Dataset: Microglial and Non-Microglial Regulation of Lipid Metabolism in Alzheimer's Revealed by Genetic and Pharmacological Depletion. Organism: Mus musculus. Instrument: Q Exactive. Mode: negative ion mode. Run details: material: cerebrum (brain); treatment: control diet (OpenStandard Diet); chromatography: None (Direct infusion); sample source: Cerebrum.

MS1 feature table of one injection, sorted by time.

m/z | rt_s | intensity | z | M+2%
949.842 | 221 | 2.1e4 | - | -
643.289 | 221 | 4.2e4 | - | -
816.530 | 221 | 3.5e4 | - | -
806.529 | 221 | 3.5e4 | - | -
818.532 | 221 | 3.1e4 | - | -
776.940 | 221 | 3.0e4 | - | -
926.425 | 221 | 2.1e4 | - | -
782.495 | 222 | 6.0e4 | - | -
602.426 | 222 | 6.0e4 | - | -
808.664 | 222 | 5.9e4 | - | -
809.550 | 222 | 5.8e4 | - | -
744.552 | 222 | 5.8e4 | 1 | -
644.473 | 222 | 5.5e4 | - | -
716.521 | 222 | 5.5e4 | - | -
730.546 | 222 | 5.4e4 | - | -
798.643 | 222 | 5.4e4 | - | -
613.301 | 222 | 5.2e4 | - | -
625.942 | 222 | 5.0e4 | - | -
918.489 | 222 | 5.0e4 | - | -
569.308 | 222 | 4.8e4 | - | -
719.397 | 222 | 4.7e4 | - | -
566.440 | 222 | 4.7e4 | - | -
550.518 | 222 | 4.6e4 | - | -
703.192 | 222 | 4.5e4 | - | -
821.543 | 222 | 4.4e4 | - | -
703.516 | 222 | 4.3e4 | - | -
929.133 | 222 | 4.0e4 | - | -
917.852 | 222 | 3.9e4 | - | -
826.676 | 222 | 3.9e4 | - | -
711.977 | 222 | 3.9e4 | - | -
795.571 | 222 | 3.8e4 | - | -
588.322 | 222 | 3.7e4 | - | -
901.526 | 222 | 3.7e4 | - | -
852.572 | 222 | 3.7e4 | - | -
713.994 | 222 | 3.6e4 | - | -
819.487 | 222 | 3.5e4 | - | -
685.318 | 222 | 3.5e4 | - | -
913.578 | 222 | 3.5e4 | - | -
987.600 | 222 | 3.4e4 | - | -
759.535 | 222 | 3.4e4 | - | -
662.339 | 222 | 3.4e4 | - | -
819.516 | 222 | 3.4e4 | - | -
809.934 | 222 | 3.4e4 | - | -
884.599 | 222 | 3.4e4 | - | -
727.526 | 222 | 3.3e4 | - | -
862.554 | 222 | 3.2e4 | - | -
718.401 | 222 | 3.2e4 | - | -
815.419 | 222 | 3.0e4 | - | -
594.289 | 222 | 2.9e4 | - | -
585.508 | 222 | 2.8e4 | - | -
721.479 | 222 | 2.8e4 | - | -
657.484 | 222 | 2.7e4 | - | -
826.549 | 222 | 2.6e4 | - | -
593.285 | 222 | 2.4e4 | - | -
704.406 | 222 | 6.0e4 | - | -
750.480 | 222 | 6.0e4 | - | -
844.605 | 222 | 5.7e4 | - | -
710.467 | 222 | 5.1e4 | - | -
821.514 | 222 | 5.0e4 | - | -
976.782 | 222 | 4.8e4 | - | -
623.465 | 222 | 4.6e4 | - | -
571.289 | 222 | 4.6e4 | - | -
784.483 | 222 | 4.4e4 | 1 | -
768.528 | 222 | 4.2e4 | - | -
931.538 | 222 | 4.0e4 | - | -
626.949 | 222 | 4.0e4 | - | -
623.571 | 222 | 4.0e4 | - | -
838.538 | 222 | 3.9e4 | - | -
584.354 | 222 | 3.8e4 | - | -
939.091 | 222 | 3.8e4 | - | -
796.986 | 222 | 3.5e4 | - | -
908.844 | 222 | 3.2e4 | - | -
722.451 | 222 | 3.1e4 | - | -
813.446 | 222 | 3.0e4 | - | -
834.946 | 222 | 3.0e4 | - | -
645.447 | 222 | 2.9e4 | - | -
830.589 | 222 | 2.9e4 | - | -
860.524 | 222 | 2.9e4 | - | -
729.542 | 222 | 2.8e4 | - | -
660.952 | 222 | 2.8e4 | - | -
836.575 | 222 | 2.5e4 | - | -
846.525 | 222 | 2.3e4 | - | -
717.454 | 222 | 2.2e4 | - | -
893.618 | 222 | 1.9e4 | - | -
642.494 | 223 | 4.1e4 | - | -
780.527 | 223 | 3.5e4 | - | -
740.008 | 223 | 2.9e4 | - | -
871.532 | 223 | 2.9e4 | - | -
756.935 | 223 | 2.2e4 | - | -
746.468 | 223 | 2.1e4 | - | -
583.229 | 223 | 2.0e4 | - | -
676.441 | 225 | 2.1e4 | - | -
580.961 | 225 | 1.4e4 | - | -
618.329 | 225 | 2.3e4 | - | -
708.935 | 226 | 2.0e4 | - | -
717.525 | 226 | 1.8e4 | - | -
876.933 | 226 | 1.5e4 | - | -
914.530 | 227 | 2.5e4 | - | -
777.361 | 227 | 2.4e4 | - | -
889.481 | 227 | 2.0e4 | - | -
582.516 | 227 | 2.7e4 | - | -
655.309 | 227 | 2.6e4 | - | -
605.455 | 227 | 2.6e4 | - | -
615.466 | 227 | 2.5e4 | - | -
667.942 | 227 | 2.1e4 | - | -
889.559 | 227 | 1.9e4 | - | -
717.938 | 228 | 2.1e4 | - | -
967.084 | 228 | 2.1e4 | - | -
560.270 | 228 | 1.4e4 | - | -
880.607 | 228 | 1.5e4 | - | -
678.402 | 230 | 4.7e4 | - | -
608.283 | 230 | 4.6e4 | - | -
768.528 | 230 | 2.7e4 | - | -
888.848 | 230 | 2.4e4 | - | -
580.270 | 231 | 4.3e4 | - | -
579.276 | 231 | 4.0e4 | - | -
989.087 | 231 | 3.0e4 | - | -
968.844 | 231 | 2.7e4 | - | -
809.935 | 231 | 2.5e4 | - | -
781.531 | 231 | 2.5e4 | - | -
691.526 | 231 | 2.5e4 | - | -
631.345 | 231 | 2.5e4 | - | -
788.972 | 231 | 2.4e4 | - | -
610.280 | 231 | 1.9e4 | - | -
858.620 | 231 | 1.7e4 | - | -
558.953 | 231 | 2.5e4 | - | -
593.285 | 231 | 2.0e4 | - | -
734.468 | 232 | 5.6e4 | - | -
662.338 | 232 | 3.7e4 | - | -
711.978 | 232 | 2.9e4 | - | -
789.527 | 232 | 2.8e4 | - | -
845.608 | 232 | 2.7e4 | - | -
803.527 | 232 | 2.7e4 | - | -
931.538 | 232 | 2.6e4 | - | -
721.461 | 232 | 2.5e4 | 2 | -
856.928 | 232 | 2.4e4 | - | -
836.576 | 232 | 2.0e4 | - | -
740.008 | 232 | 3.1e4 | - | -
944.821 | 232 | 2.8e4 | - | -
997.825 | 233 | 5.7e4 | - | -
678.463 | 233 | 4.9e4 | - | -
889.481 | 233 | 4.2e4 | - | -
712.985 | 233 | 3.7e4 | - | -
675.398 | 233 | 3.2e4 | - | -
734.416 | 233 | 2.9e4 | - | -
771.475 | 233 | 2.9e4 | - | -
624.951 | 233 | 2.3e4 | - | -
793.435 | 233 | 2.2e4 | - | -
728.510 | 234 | 2.1e4 | - | -
617.355 | 234 | 2.0e4 | - | -
774.496 | 234 | 2.8e4 | - | -
746.970 | 234 | 2.6e4 | - | -
624.299 | 234 | 1.9e4 | - | -
759.977 | 236 | 4.8e4 | - | -
696.466 | 236 | 3.9e4 | - | -
819.515 | 236 | 3.2e4 | - | -
593.447 | 236 | 3.1e4 | - | -
729.561 | 236 | 2.6e4 | - | -
583.471 | 236 | 2.6e4 | - | -
686.518 | 236 | 2.6e4 | - | -
571.350 | 236 | 2.5e4 | - | -
660.386 | 236 | 5.7e4 | - | -
787.565 | 236 | 2.3e4 | - | -
607.471 | 237 | 5.8e4 | - | -
713.492 | 237 | 5.6e4 | - | -
599.319 | 237 | 4.9e4 | - | -
808.664 | 237 | 4.5e4 | - | -
685.515 | 237 | 4.2e4 | - | -
589.460 | 237 | 3.7e4 | - | -
762.999 | 237 | 3.4e4 | - | -
777.361 | 237 | 3.2e4 | - | -
562.518 | 237 | 3.1e4 | - | -
637.445 | 237 | 3.0e4 | - | -
813.445 | 237 | 2.7e4 | - | -
558.312 | 237 | 2.6e4 | - | -
941.917 | 238 | 4.5e4 | - | -
593.492 | 238 | 4.4e4 | - | -
639.461 | 238 | 4.3e4 | - | -
733.483 | 238 | 4.3e4 | - | -
777.561 | 238 | 4.0e4 | - | -
675.484 | 238 | 3.9e4 | - | -
683.499 | 238 | 3.6e4 | - | -
554.282 | 238 | 3.5e4 | - | -
815.418 | 238 | 3.4e4 | - | -
700.414 | 238 | 2.7e4 | - | -
834.567 | 238 | 2.7e4 | - | -
662.339 | 238 | 2.7e4 | - | -
658.431 | 238 | 2.5e4 | - | -
826.675 | 238 | 2.3e4 | - | -
685.318 | 238 | 2.2e4 | - | -
856.568 | 239 | 5.0e4 | - | -
